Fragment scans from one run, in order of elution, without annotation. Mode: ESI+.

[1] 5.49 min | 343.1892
[
105.034 Th / 380
106.035 Th / 101
107.082 Th / 42
115.053 Th / 45
150.985 Th / 42
163.076 Th / 999
164.077 Th / 269
225.094 Th / 38
228.102 Th / 40
237.107 Th / 38
238.155 Th / 38
256.242 Th / 38
261.073 Th / 55
265.163 Th / 44
271.228 Th / 42
273.148 Th / 42
281.117 Th / 38
282.283 Th / 42
297.177 Th / 49
309.298 Th / 44
312.080 Th / 44
326.241 Th / 40
]

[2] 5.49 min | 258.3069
[
94.071 Th / 403
105.033 Th / 423
109.095 Th / 384
115.004 Th / 538
135.091 Th / 365
143.086 Th / 365
143.107 Th / 403
147.116 Th / 538
163.076 Th / 999
163.147 Th / 384
164.075 Th / 346
173.149 Th / 557
190.122 Th / 365
203.179 Th / 403
215.224 Th / 384
239.129 Th / 442
240.268 Th / 749
241.218 Th / 403
249.034 Th / 480
]

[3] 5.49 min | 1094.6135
[
105.070 Th / 815
131.086 Th / 652
135.079 Th / 693
143.090 Th / 489
146.107 Th / 550
161.102 Th / 510
165.068 Th / 510
169.098 Th / 510
170.102 Th / 510
173.097 Th / 571
195.127 Th / 510
201.125 Th / 489
205.104 Th / 673
207.116 Th / 489
221.137 Th / 815
232.119 Th / 632
245.129 Th / 652
257.159 Th / 489
261.159 Th / 510
271.132 Th / 530
277.177 Th / 836
281.154 Th / 489
299.183 Th / 489
333.179 Th / 612
344.196 Th / 530
417.237 Th / 714
477.261 Th / 774
575.317 Th / 510
619.282 Th / 632
655.104 Th / 591
679.311 Th / 591
739.333 Th / 999
740.333 Th / 530
859.369 Th / 652
979.432 Th / 774
1017.466 Th / 591
]

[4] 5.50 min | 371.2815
[
93.073 Th / 338
107.086 Th / 338
125.097 Th / 575
126.981 Th / 372
127.114 Th / 999
149.056 Th / 372
171.102 Th / 508
172.083 Th / 372
172.104 Th / 491
189.110 Th / 626
215.081 Th / 389
221.156 Th / 321
227.061 Th / 389
227.124 Th / 677
238.026 Th / 440
239.135 Th / 321
249.068 Th / 406
259.204 Th / 372
268.261 Th / 643
273.160 Th / 389
291.128 Th / 338
306.148 Th / 423
309.252 Th / 389
315.157 Th / 338
319.105 Th / 525
320.102 Th / 237
341.174 Th / 338
350.699 Th / 389
351.239 Th / 338
352.242 Th / 321
354.200 Th / 338
367.227 Th / 355
369.201 Th / 338
]

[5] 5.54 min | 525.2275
[
97.068 Th / 599
105.036 Th / 799
119.100 Th / 914
125.054 Th / 628
131.082 Th / 657
155.106 Th / 628
165.088 Th / 657
183.104 Th / 599
192.150 Th / 742
193.152 Th / 942
216.088 Th / 599
218.124 Th / 685
219.097 Th / 628
239.138 Th / 685
254.993 Th / 742
257.951 Th / 628
285.138 Th / 628
319.172 Th / 628
327.182 Th / 599
330.054 Th / 742
337.240 Th / 714
339.139 Th / 999
339.197 Th / 628
341.674 Th / 685
342.188 Th / 599
359.228 Th / 628
383.680 Th / 657
441.720 Th / 628
443.259 Th / 628
451.303 Th / 771
465.340 Th / 685
468.317 Th / 714
472.737 Th / 771
505.213 Th / 657
509.257 Th / 685
522.360 Th / 685
]

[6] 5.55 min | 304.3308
[
95.051 Th / 259
106.084 Th / 284
113.062 Th / 271
129.134 Th / 259
187.045 Th / 296
197.193 Th / 395
207.103 Th / 284
211.857 Th / 259
212.235 Th / 999
215.026 Th / 271
219.135 Th / 530
221.100 Th / 321
240.203 Th / 234
249.056 Th / 234
276.152 Th / 234
279.225 Th / 271
285.282 Th / 210
287.169 Th / 247
]

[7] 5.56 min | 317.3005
[
97.104 Th / 84
101.025 Th / 50
105.034 Th / 223
106.033 Th / 58
109.102 Th / 74
111.118 Th / 78
123.114 Th / 82
125.101 Th / 52
127.149 Th / 46
135.112 Th / 90
137.099 Th / 48
141.129 Th / 165
147.112 Th / 66
149.060 Th / 999
150.064 Th / 193
151.111 Th / 48
155.106 Th / 70
155.145 Th / 86
157.142 Th / 52
163.150 Th / 72
164.152 Th / 48
179.179 Th / 74
181.199 Th / 60
183.175 Th / 66
193.129 Th / 56
193.158 Th / 102
197.154 Th / 90
199.175 Th / 46
221.222 Th / 48
245.226 Th / 187
253.254 Th / 96
254.254 Th / 72
263.241 Th / 58
264.239 Th / 66
281.244 Th / 131
299.256 Th / 117
]

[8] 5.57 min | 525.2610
[
109.093 Th / 500
112.992 Th / 521
125.091 Th / 500
127.135 Th / 435
137.134 Th / 435
141.121 Th / 478
144.093 Th / 608
155.100 Th / 586
164.083 Th / 456
173.097 Th / 586
179.072 Th / 456
184.128 Th / 652
189.161 Th / 435
193.125 Th / 478
199.130 Th / 521
207.135 Th / 478
210.087 Th / 521
235.097 Th / 435
241.107 Th / 435
242.105 Th / 435
250.171 Th / 435
251.197 Th / 456
273.187 Th / 543
287.125 Th / 478
309.140 Th / 478
338.125 Th / 608
338.703 Th / 500
362.140 Th / 521
366.138 Th / 739
391.241 Th / 435
409.298 Th / 586
489.351 Th / 456
489.384 Th / 543
509.252 Th / 456
522.348 Th / 478
523.309 Th / 999
]

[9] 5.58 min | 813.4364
[
93.073 Th / 343
95.084 Th / 687
109.064 Th / 359
117.071 Th / 500
119.089 Th / 375
131.084 Th / 343
141.076 Th / 375
143.084 Th / 999
167.082 Th / 796
169.102 Th / 671
170.103 Th / 359
181.107 Th / 484
185.129 Th / 453
188.063 Th / 453
197.098 Th / 390
215.145 Th / 390
230.112 Th / 359
242.133 Th / 375
251.156 Th / 359
251.183 Th / 780
252.186 Th / 593
311.200 Th / 890
337.110 Th / 359
339.245 Th / 359
393.201 Th / 406
411.235 Th / 422
473.243 Th / 359
490.759 Th / 375
513.244 Th / 531
514.761 Th / 406
573.258 Th / 515
574.271 Th / 375
658.262 Th / 359
719.435 Th / 359
733.368 Th / 406
763.787 Th / 375
]

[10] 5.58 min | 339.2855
[
95.084 Th / 34
105.034 Th / 47
151.112 Th / 29
151.146 Th / 31
153.088 Th / 27
154.074 Th / 28
160.963 Th / 32
163.076 Th / 47
163.984 Th / 31
180.069 Th / 24
183.107 Th / 28
193.160 Th / 29
212.088 Th / 29
221.150 Th / 24
223.133 Th / 24
223.920 Th / 29
231.214 Th / 25
236.037 Th / 25
236.244 Th / 27
261.147 Th / 38
267.105 Th / 24
281.007 Th / 24
282.285 Th / 32
318.672 Th / 29
318.895 Th / 25
323.084 Th / 31
323.205 Th / 24
337.104 Th / 999
337.233 Th / 22
]

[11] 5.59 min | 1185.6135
[
95.049 Th / 754
105.069 Th / 426
181.104 Th / 639
185.096 Th / 573
187.124 Th / 459
243.132 Th / 557
247.150 Th / 442
271.148 Th / 475
285.176 Th / 557
311.172 Th / 426
329.181 Th / 508
383.229 Th / 508
463.168 Th / 492
503.285 Th / 639
504.280 Th / 475
555.997 Th / 492
563.293 Th / 754
564.310 Th / 524
645.305 Th / 508
705.334 Th / 999
825.352 Th / 655
826.355 Th / 475
885.376 Th / 639
945.403 Th / 688
946.412 Th / 754
947.400 Th / 770
1005.430 Th / 901
1006.434 Th / 541
1007.419 Th / 459
1065.463 Th / 672
1067.478 Th / 492
1125.470 Th / 983
1126.472 Th / 524
1182.535 Th / 770
1183.480 Th / 459
1183.558 Th / 475
]

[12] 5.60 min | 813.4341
[
91.055 Th / 552
115.055 Th / 403
117.072 Th / 686
119.084 Th / 626
129.070 Th / 537
130.071 Th / 418
131.085 Th / 582
145.103 Th / 403
155.082 Th / 418
157.102 Th / 537
159.124 Th / 373
167.084 Th / 671
169.098 Th / 567
182.100 Th / 597
185.131 Th / 403
192.076 Th / 418
210.140 Th / 462
227.130 Th / 418
245.149 Th / 403
251.175 Th / 999
311.203 Th / 582
356.727 Th / 388
372.222 Th / 388
433.241 Th / 477
453.215 Th / 552
457.257 Th / 552
464.933 Th / 388
470.219 Th / 432
504.235 Th / 388
513.246 Th / 656
514.254 Th / 388
536.215 Th / 462
573.260 Th / 403
733.363 Th / 597
764.298 Th / 418
811.453 Th / 403
]

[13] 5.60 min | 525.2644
[
105.033 Th / 553
106.037 Th / 531
107.086 Th / 425
109.106 Th / 468
110.979 Th / 468
117.073 Th / 425
119.093 Th / 872
122.060 Th / 489
123.081 Th / 766
129.068 Th / 574
133.099 Th / 425
137.055 Th / 425
157.104 Th / 468
183.115 Th / 468
183.136 Th / 468
195.101 Th / 489
209.154 Th / 999
220.182 Th / 468
227.169 Th / 531
229.142 Th / 446
235.137 Th / 489
252.143 Th / 510
264.170 Th / 531
268.149 Th / 489
277.151 Th / 468
278.035 Th / 446
315.126 Th / 510
336.132 Th / 489
337.112 Th / 553
359.670 Th / 510
400.334 Th / 446
403.167 Th / 489
472.405 Th / 574
487.337 Th / 446
503.914 Th / 446
523.247 Th / 446
]

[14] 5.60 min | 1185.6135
[
169.104 Th / 273
197.135 Th / 273
199.113 Th / 265
205.095 Th / 328
207.117 Th / 258
242.111 Th / 281
247.149 Th / 343
259.146 Th / 273
265.156 Th / 265
277.151 Th / 304
341.167 Th / 226
347.201 Th / 297
443.256 Th / 273
503.275 Th / 281
505.290 Th / 226
624.325 Th / 281
705.321 Th / 258
765.352 Th / 468
825.367 Th / 359
826.369 Th / 343
827.389 Th / 273
885.387 Th / 664
886.391 Th / 273
887.390 Th / 258
945.414 Th / 648
946.411 Th / 383
1005.430 Th / 999
1006.420 Th / 336
1066.452 Th / 445
1067.448 Th / 320
1126.477 Th / 531
1127.466 Th / 312
1180.553 Th / 258
1181.537 Th / 320
1181.580 Th / 250
1182.560 Th / 234
]

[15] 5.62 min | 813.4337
[
95.083 Th / 518
117.071 Th / 740
119.087 Th / 500
121.106 Th / 444
127.077 Th / 444
131.083 Th / 703
133.099 Th / 481
134.064 Th / 462
143.083 Th / 722
145.098 Th / 518
147.075 Th / 481
153.074 Th / 444
157.105 Th / 500
159.108 Th / 444
161.056 Th / 426
167.088 Th / 426
170.104 Th / 426
179.003 Th / 426
181.100 Th / 648
195.119 Th / 555
195.138 Th / 444
208.120 Th / 740
251.178 Th / 666
299.179 Th / 444
337.100 Th / 703
349.160 Th / 481
355.287 Th / 444
453.226 Th / 629
513.240 Th / 629
573.271 Th / 574
574.851 Th / 444
633.284 Th / 481
700.393 Th / 462
753.339 Th / 518
810.408 Th / 999
811.353 Th / 537
]

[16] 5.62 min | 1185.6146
[
105.067 Th / 246
143.088 Th / 415
157.100 Th / 269
171.124 Th / 292
213.132 Th / 369
231.108 Th / 277
245.131 Th / 269
247.151 Th / 377
283.147 Th / 369
303.180 Th / 292
305.193 Th / 246
443.257 Th / 500
444.264 Th / 300
503.279 Th / 238
504.287 Th / 238
563.308 Th / 399
564.298 Th / 338
705.328 Th / 622
765.334 Th / 292
766.350 Th / 300
825.372 Th / 453
826.367 Th / 269
886.396 Th / 369
945.410 Th / 891
946.408 Th / 338
947.430 Th / 238
1005.428 Th / 799
1006.429 Th / 522
1007.438 Th / 307
1065.446 Th / 999
1066.451 Th / 792
1067.458 Th / 354
1125.456 Th / 330
1126.468 Th / 315
1126.546 Th / 261
1183.483 Th / 254
]

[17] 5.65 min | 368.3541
[
88.074 Th / 91
105.037 Th / 75
105.065 Th / 83
106.088 Th / 249
153.093 Th / 83
156.982 Th / 75
163.079 Th / 181
170.115 Th / 98
171.139 Th / 75
193.113 Th / 79
207.129 Th / 72
220.096 Th / 79
243.090 Th / 72
244.102 Th / 113
247.083 Th / 72
248.162 Th / 72
268.273 Th / 124
275.855 Th / 75
276.932 Th / 91
279.895 Th / 75
281.067 Th / 94
282.098 Th / 87
307.264 Th / 422
308.277 Th / 75
319.183 Th / 98
325.150 Th / 79
327.175 Th / 98
327.696 Th / 72
330.831 Th / 91
334.181 Th / 106
336.245 Th / 79
351.246 Th / 60
352.255 Th / 155
365.136 Th / 94
366.139 Th / 999
]

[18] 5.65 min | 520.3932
[
104.105 Th / 660
105.110 Th / 163
117.089 Th / 412
118.097 Th / 183
125.002 Th / 150
125.103 Th / 150
143.007 Th / 150
149.025 Th / 209
149.139 Th / 163
163.074 Th / 999
166.060 Th / 183
167.092 Th / 131
170.112 Th / 137
184.073 Th / 313
185.081 Th / 137
192.123 Th / 131
207.062 Th / 242
221.124 Th / 274
252.162 Th / 144
258.935 Th / 144
271.209 Th / 137
279.127 Th / 150
283.147 Th / 131
287.122 Th / 189
291.194 Th / 150
312.203 Th / 144
315.673 Th / 150
337.101 Th / 137
353.165 Th / 157
391.044 Th / 157
440.701 Th / 150
476.241 Th / 157
483.313 Th / 150
502.330 Th / 157
517.308 Th / 235
518.275 Th / 170
]

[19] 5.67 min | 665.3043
[
119.084 Th / 30
123.079 Th / 41
131.084 Th / 51
175.148 Th / 30
222.124 Th / 32
227.163 Th / 38
238.054 Th / 33
238.112 Th / 30
248.178 Th / 32
267.011 Th / 30
280.174 Th / 32
285.185 Th / 30
305.140 Th / 35
307.228 Th / 30
316.171 Th / 30
324.125 Th / 30
332.019 Th / 33
337.102 Th / 379
338.110 Th / 132
339.107 Th / 48
351.121 Th / 999
351.180 Th / 30
351.363 Th / 36
352.122 Th / 123
353.134 Th / 32
405.310 Th / 35
423.207 Th / 35
430.073 Th / 33
439.192 Th / 30
449.261 Th / 41
504.923 Th / 42
602.201 Th / 38
617.178 Th / 45
627.241 Th / 32
650.329 Th / 35
663.412 Th / 32
]

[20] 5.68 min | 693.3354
[
93.065 Th / 81
107.084 Th / 84
121.102 Th / 70
123.121 Th / 81
133.097 Th / 70
142.936 Th / 70
162.070 Th / 74
163.076 Th / 84
181.121 Th / 81
207.138 Th / 70
213.135 Th / 70
227.139 Th / 74
261.157 Th / 81
303.019 Th / 77
333.175 Th / 74
337.102 Th / 109
351.119 Th / 999
352.127 Th / 324
363.245 Th / 81
365.137 Th / 682
366.138 Th / 70
377.227 Th / 77
378.174 Th / 70
381.115 Th / 109
427.903 Th / 84
429.237 Th / 84
449.257 Th / 88
484.363 Th / 77
514.655 Th / 91
559.213 Th / 84
561.227 Th / 74
562.363 Th / 77
638.389 Th / 74
640.445 Th / 74
680.966 Th / 74
691.374 Th / 74
]

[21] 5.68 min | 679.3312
[
130.075 Th / 31
142.119 Th / 34
163.147 Th / 31
195.069 Th / 36
215.128 Th / 31
220.064 Th / 34
227.097 Th / 29
268.234 Th / 28
269.101 Th / 28
280.224 Th / 46
335.225 Th / 34
337.103 Th / 478
337.153 Th / 33
338.108 Th / 111
346.849 Th / 33
351.120 Th / 224
352.123 Th / 58
353.145 Th / 46
365.006 Th / 34
365.137 Th / 999
366.138 Th / 104
367.139 Th / 76
415.236 Th / 28
421.258 Th / 33
441.236 Th / 34
449.114 Th / 31
505.455 Th / 31
519.336 Th / 28
521.225 Th / 30
536.588 Th / 28
550.307 Th / 30
571.761 Th / 28
652.857 Th / 30
676.369 Th / 31
676.416 Th / 38
677.384 Th / 34
]

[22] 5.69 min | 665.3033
[
91.060 Th / 60
105.037 Th / 46
107.086 Th / 62
109.060 Th / 46
123.119 Th / 48
162.967 Th / 46
163.074 Th / 43
175.112 Th / 54
188.120 Th / 50
205.119 Th / 46
211.117 Th / 46
261.048 Th / 46
272.911 Th / 48
275.073 Th / 50
293.222 Th / 50
309.189 Th / 46
330.105 Th / 41
337.105 Th / 677
338.108 Th / 108
340.110 Th / 41
349.163 Th / 64
351.120 Th / 999
352.125 Th / 521
353.076 Th / 48
359.688 Th / 43
365.137 Th / 43
427.262 Th / 62
445.233 Th / 58
508.252 Th / 43
510.348 Th / 48
517.283 Th / 43
580.800 Th / 48
600.436 Th / 46
603.870 Th / 41
638.062 Th / 41
663.345 Th / 77
]

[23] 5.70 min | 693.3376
[
94.030 Th / 70
110.893 Th / 70
117.095 Th / 83
125.094 Th / 76
144.089 Th / 86
151.107 Th / 66
163.075 Th / 76
164.078 Th / 83
177.127 Th / 83
183.118 Th / 70
185.014 Th / 83
212.045 Th / 70
248.153 Th / 66
255.142 Th / 70
259.124 Th / 70
285.054 Th / 73
338.085 Th / 66
339.099 Th / 66
351.122 Th / 893
352.125 Th / 325
353.076 Th / 110
359.153 Th / 83
365.134 Th / 999
366.136 Th / 448
370.140 Th / 70
378.998 Th / 103
461.266 Th / 93
461.552 Th / 73
469.307 Th / 66
501.707 Th / 96
513.195 Th / 70
523.360 Th / 93
531.245 Th / 70
684.862 Th / 70
690.425 Th / 70
691.502 Th / 80
]

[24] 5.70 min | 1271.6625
[
91.052 Th / 189
123.081 Th / 161
155.081 Th / 182
157.104 Th / 370
169.102 Th / 175
193.105 Th / 203
215.113 Th / 161
217.104 Th / 168
218.124 Th / 175
223.102 Th / 189
236.168 Th / 189
241.156 Th / 175
273.075 Th / 168
279.177 Th / 161
450.227 Th / 189
469.276 Th / 168
512.092 Th / 203
589.316 Th / 217
612.397 Th / 168
649.339 Th / 238
651.357 Th / 210
731.357 Th / 279
773.292 Th / 161
791.354 Th / 314
911.400 Th / 307
971.417 Th / 475
1031.442 Th / 279
1032.461 Th / 168
1091.452 Th / 531
1092.472 Th / 307
1151.496 Th / 999
1152.492 Th / 524
1153.497 Th / 286
1211.507 Th / 454
1212.510 Th / 776
1267.559 Th / 363
]

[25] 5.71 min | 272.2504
[
90.054 Th / 772
91.058 Th / 109
95.085 Th / 358
99.943 Th / 87
105.037 Th / 92
109.100 Th / 559
110.104 Th / 92
123.119 Th / 279
125.061 Th / 100
125.099 Th / 96
136.084 Th / 100
137.095 Th / 100
140.119 Th / 83
141.092 Th / 87
151.115 Th / 100
155.106 Th / 92
163.145 Th / 96
165.162 Th / 388
169.957 Th / 92
176.010 Th / 131
177.159 Th / 96
181.151 Th / 83
183.173 Th / 999
184.176 Th / 292
185.114 Th / 83
207.175 Th / 100
210.097 Th / 87
214.132 Th / 105
215.069 Th / 87
227.190 Th / 83
238.189 Th / 96
242.863 Th / 100
252.207 Th / 96
253.123 Th / 105
254.211 Th / 323
255.199 Th / 92
]

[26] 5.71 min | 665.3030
[
98.985 Th / 43
129.073 Th / 50
208.040 Th / 41
227.133 Th / 49
228.111 Th / 54
235.143 Th / 41
239.160 Th / 45
255.113 Th / 41
255.161 Th / 50
285.101 Th / 41
311.199 Th / 41
316.712 Th / 41
321.129 Th / 45
323.138 Th / 45
329.185 Th / 47
334.199 Th / 47
337.105 Th / 819
338.109 Th / 171
338.151 Th / 47
339.109 Th / 136
341.196 Th / 43
349.219 Th / 41
351.119 Th / 999
352.121 Th / 237
353.079 Th / 103
353.125 Th / 66
355.230 Th / 45
365.141 Th / 43
393.131 Th / 41
395.274 Th / 50
445.711 Th / 43
484.240 Th / 45
499.261 Th / 47
506.260 Th / 41
509.346 Th / 43
663.328 Th / 70
]

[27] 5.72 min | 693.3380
[
105.069 Th / 80
123.077 Th / 77
132.103 Th / 91
181.100 Th / 73
195.080 Th / 91
197.132 Th / 77
237.125 Th / 80
244.111 Th / 87
249.041 Th / 87
253.189 Th / 124
325.236 Th / 84
333.193 Th / 95
335.214 Th / 80
337.103 Th / 113
351.120 Th / 649
352.131 Th / 164
353.127 Th / 117
353.225 Th / 77
365.135 Th / 999
366.139 Th / 394
367.135 Th / 73
367.353 Th / 84
368.142 Th / 73
373.199 Th / 95
378.170 Th / 73
379.245 Th / 91
384.194 Th / 73
407.277 Th / 80
424.894 Th / 87
430.168 Th / 102
480.716 Th / 84
495.310 Th / 77
555.280 Th / 77
556.297 Th / 87
560.276 Th / 84
639.429 Th / 77
]

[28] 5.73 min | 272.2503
[
90.055 Th / 553
91.055 Th / 97
92.061 Th / 64
93.071 Th / 56
95.086 Th / 279
109.102 Th / 464
110.101 Th / 100
117.097 Th / 51
123.117 Th / 243
125.099 Th / 56
125.123 Th / 49
147.978 Th / 67
149.132 Th / 49
155.144 Th / 49
165.165 Th / 95
166.163 Th / 67
180.087 Th / 51
182.953 Th / 79
183.173 Th / 999
184.178 Th / 195
185.945 Th / 49
195.133 Th / 54
215.037 Th / 49
221.186 Th / 79
226.211 Th / 56
229.221 Th / 77
233.071 Th / 41
243.142 Th / 51
246.999 Th / 59
248.084 Th / 49
249.125 Th / 54
254.208 Th / 179
255.094 Th / 59
255.214 Th / 49
257.188 Th / 69
264.134 Th / 64
]

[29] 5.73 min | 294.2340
[
97.988 Th / 425
109.101 Th / 744
110.103 Th / 510
112.038 Th / 616
117.000 Th / 425
123.083 Th / 999
137.139 Th / 489
139.109 Th / 425
153.083 Th / 489
157.097 Th / 510
165.134 Th / 404
171.122 Th / 574
173.029 Th / 510
197.112 Th / 468
219.174 Th / 425
247.202 Th / 404
275.197 Th / 383
277.219 Th / 531
]

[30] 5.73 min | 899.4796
[
105.069 Th / 484
116.062 Th / 468
117.069 Th / 671
121.063 Th / 421
129.071 Th / 687
131.082 Th / 562
141.068 Th / 702
142.076 Th / 640
145.101 Th / 780
157.100 Th / 999
161.103 Th / 453
169.101 Th / 484
179.087 Th / 640
181.099 Th / 593
183.116 Th / 562
197.122 Th / 593
205.096 Th / 421
207.119 Th / 609
208.124 Th / 562
210.133 Th / 546
221.137 Th / 655
277.193 Th / 984
278.200 Th / 874
316.186 Th / 843
338.219 Th / 530
398.242 Th / 437
416.120 Th / 468
419.213 Th / 609
468.269 Th / 453
539.264 Th / 749
659.310 Th / 640
687.393 Th / 468
719.339 Th / 484
763.789 Th / 453
818.380 Th / 453
819.388 Th / 484
]

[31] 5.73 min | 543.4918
[
95.087 Th / 63
125.094 Th / 50
184.144 Th / 55
196.045 Th / 57
217.062 Th / 57
217.159 Th / 46
228.162 Th / 48
237.076 Th / 50
259.159 Th / 46
267.219 Th / 57
272.222 Th / 999
273.140 Th / 66
273.224 Th / 131
274.226 Th / 46
275.139 Th / 57
285.104 Th / 46
299.206 Th / 52
302.216 Th / 50
303.115 Th / 48
303.232 Th / 46
337.103 Th / 149
367.219 Th / 48
367.250 Th / 55
369.238 Th / 48
389.351 Th / 46
397.138 Th / 61
453.942 Th / 48
460.510 Th / 48
463.275 Th / 50
489.984 Th / 52
498.493 Th / 140
504.369 Th / 48
520.249 Th / 50
523.346 Th / 50
525.382 Th / 77
541.320 Th / 50
]

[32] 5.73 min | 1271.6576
[
95.052 Th / 186
146.105 Th / 186
165.090 Th / 248
169.105 Th / 262
255.116 Th / 200
294.063 Th / 200
297.170 Th / 220
303.174 Th / 275
334.179 Th / 207
339.207 Th / 220
529.284 Th / 214
591.313 Th / 234
650.337 Th / 234
709.367 Th / 220
791.366 Th / 255
851.377 Th / 214
852.384 Th / 207
911.408 Th / 524
912.402 Th / 420
971.421 Th / 489
972.417 Th / 255
1031.438 Th / 572
1032.453 Th / 455
1033.446 Th / 214
1091.469 Th / 558
1092.473 Th / 441
1093.478 Th / 434
1151.485 Th / 854
1152.484 Th / 600
1211.507 Th / 999
1212.525 Th / 468
1213.527 Th / 214
1266.560 Th / 296
1267.578 Th / 282
1268.592 Th / 303
1269.565 Th / 448
]

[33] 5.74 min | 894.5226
[
95.081 Th / 133
119.087 Th / 255
143.086 Th / 189
146.103 Th / 133
147.133 Th / 127
155.080 Th / 194
157.100 Th / 163
171.118 Th / 214
208.120 Th / 189
209.056 Th / 138
236.159 Th / 168
249.078 Th / 184
250.171 Th / 127
277.197 Th / 469
278.196 Th / 178
337.217 Th / 311
397.258 Th / 178
457.254 Th / 178
479.236 Th / 127
517.277 Th / 265
553.782 Th / 133
557.353 Th / 138
577.305 Th / 138
599.282 Th / 143
627.367 Th / 163
628.825 Th / 127
637.304 Th / 153
757.363 Th / 184
758.376 Th / 163
817.384 Th / 999
818.393 Th / 189
819.391 Th / 204
849.133 Th / 148
849.869 Th / 127
877.606 Th / 133
891.507 Th / 163
]

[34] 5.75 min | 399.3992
[
109.099 Th / 10
135.121 Th / 10
215.043 Th / 10
231.129 Th / 10
255.196 Th / 11
259.210 Th / 10
267.183 Th / 12
296.129 Th / 10
296.294 Th / 999
297.298 Th / 221
298.303 Th / 22
323.213 Th / 12
328.176 Th / 15
358.208 Th / 10
]

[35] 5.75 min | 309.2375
[
96.054 Th / 73
97.105 Th / 68
99.084 Th / 52
109.029 Th / 54
109.060 Th / 57
122.071 Th / 73
123.042 Th / 54
125.097 Th / 201
126.099 Th / 52
129.005 Th / 60
135.083 Th / 65
165.088 Th / 65
181.121 Th / 100
185.130 Th / 62
188.999 Th / 52
193.122 Th / 999
194.123 Th / 60
195.135 Th / 73
207.143 Th / 62
209.154 Th / 65
229.193 Th / 54
230.030 Th / 60
247.206 Th / 98
249.156 Th / 62
257.185 Th / 52
263.198 Th / 52
265.033 Th / 60
267.164 Th / 52
270.034 Th / 65
273.173 Th / 76
275.202 Th / 71
289.181 Th / 84
291.195 Th / 81
292.183 Th / 52
293.211 Th / 76
307.140 Th / 54
]

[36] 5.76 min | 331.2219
[
105.033 Th / 464
106.035 Th / 48
141.097 Th / 37
149.060 Th / 999
149.139 Th / 41
150.062 Th / 263
163.077 Th / 52
174.139 Th / 35
185.076 Th / 43
197.031 Th / 50
220.111 Th / 54
252.191 Th / 37
262.047 Th / 45
262.121 Th / 39
277.214 Th / 61
279.147 Th / 58
295.230 Th / 35
313.050 Th / 43
314.262 Th / 41
]

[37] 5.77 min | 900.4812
[
112.039 Th / 461
115.058 Th / 576
123.084 Th / 442
131.084 Th / 461
135.118 Th / 480
142.079 Th / 442
143.087 Th / 480
147.116 Th / 826
149.090 Th / 461
151.044 Th / 423
156.089 Th / 480
159.062 Th / 461
169.095 Th / 826
195.118 Th / 423
200.141 Th / 480
207.120 Th / 500
217.098 Th / 423
221.133 Th / 423
235.147 Th / 423
277.195 Th / 999
331.179 Th / 596
337.216 Th / 807
338.221 Th / 480
393.253 Th / 480
397.244 Th / 480
438.242 Th / 614
472.301 Th / 557
539.254 Th / 461
599.277 Th / 538
600.283 Th / 596
654.961 Th / 538
696.708 Th / 442
737.330 Th / 500
847.871 Th / 538
883.021 Th / 461
898.349 Th / 672
]

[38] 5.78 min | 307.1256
[
95.053 Th / 88
105.032 Th / 146
107.086 Th / 60
109.102 Th / 124
111.046 Th / 82
111.077 Th / 63
117.071 Th / 66
131.086 Th / 66
135.080 Th / 93
137.095 Th / 110
153.091 Th / 382
154.094 Th / 93
163.076 Th / 527
164.080 Th / 173
165.093 Th / 225
165.121 Th / 66
171.103 Th / 121
175.109 Th / 60
179.106 Th / 151
185.054 Th / 58
191.144 Th / 104
192.090 Th / 58
193.125 Th / 91
211.108 Th / 58
223.023 Th / 63
228.042 Th / 99
235.127 Th / 63
243.180 Th / 60
245.188 Th / 85
253.186 Th / 71
263.201 Th / 209
273.183 Th / 135
289.123 Th / 74
289.156 Th / 60
291.197 Th / 999
292.201 Th / 329
]

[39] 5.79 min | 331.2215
[
105.033 Th / 293
106.035 Th / 41
111.081 Th / 53
112.083 Th / 34
127.113 Th / 37
143.086 Th / 37
148.991 Th / 43
149.060 Th / 999
150.064 Th / 142
151.065 Th / 34
178.057 Th / 46
179.139 Th / 41
223.213 Th / 41
229.076 Th / 36
238.161 Th / 44
255.129 Th / 36
261.102 Th / 36
286.136 Th / 36
289.096 Th / 44
289.152 Th / 103
293.147 Th / 36
293.235 Th / 36
308.176 Th / 34
315.108 Th / 39
329.207 Th / 43
]

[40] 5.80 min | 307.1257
[
95.008 Th / 82
99.040 Th / 75
105.033 Th / 268
107.084 Th / 97
125.097 Th / 71
132.081 Th / 82
135.079 Th / 89
150.065 Th / 82
151.100 Th / 86
153.090 Th / 116
163.075 Th / 999
164.080 Th / 153
165.089 Th / 82
171.105 Th / 89
177.125 Th / 86
179.008 Th / 86
179.107 Th / 75
179.144 Th / 71
189.068 Th / 93
190.023 Th / 86
191.143 Th / 75
195.830 Th / 82
199.063 Th / 78
202.008 Th / 71
205.122 Th / 71
217.089 Th / 82
241.063 Th / 93
243.062 Th / 75
245.192 Th / 123
248.137 Th / 71
253.975 Th / 71
264.205 Th / 71
266.998 Th / 75
273.169 Th / 78
291.195 Th / 257
292.206 Th / 134
]

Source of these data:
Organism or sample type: Homo sapiens
Acquired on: maXis
Preparation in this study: Skin swab extracts analysed by LC-MS/MS on a Bruker maXis qTOF; reference samples (standards, microbial cultures) run in the same way.
Material: skin swab
Title: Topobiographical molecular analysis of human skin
